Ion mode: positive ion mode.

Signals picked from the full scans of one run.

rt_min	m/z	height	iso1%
13.06	142.992	1.7e1	-
13.06	391.165	1.5e1	-
13.06	891.466	6.3e1	-
13.06	693.398	5.2e1	-
13.06	926.349	2.6e1	88
13.07	742.418	3.3e1	-
13.07	271.180	2.9e1	-
13.07	901.381	2.5e1	-
13.08	590.379	1.9e1	-
13.08	812.384	1.5e1	-
13.09	340.343	4.5e1	-
13.09	634.383	1.9e1	-
13.09	928.349	1.7e1	-
13.10	975.373	1.9e1	-
13.10	587.305	1.7e1	-
13.10	1029.261	1.5e1	-
13.11	747.362	5.6e1	-
13.11	742.407	2.8e1	-
13.11	113.019	2.2e1	-
13.12	891.474	4.6e1	-
13.12	335.136	2.3e1	-
13.12	383.262	1.6e1	-
13.12	493.140	1.5e1	-
13.13	595.252	5.1e1	-
13.13	466.702	2.7e1	-
13.13	182.960	2.7e1	-
13.14	353.253	4.8e1	-
13.15	524.274	2.1e1	-
13.16	115.965	2.7e1	-
13.17	491.140	3.8e1	-
13.17	115.970	2.5e1	-
13.17	113.018	2.1e1	-
13.17	142.992	1.5e1	-
13.19	340.338	2.9e1	-
13.20	113.020	2.5e1	-
13.21	435.226	6.0e1	-
13.21	143.963	4.7e1	-
13.21	780.402	1.8e1	-
13.23	457.206	5.5e1	-
13.23	111.523	4.3e1	-
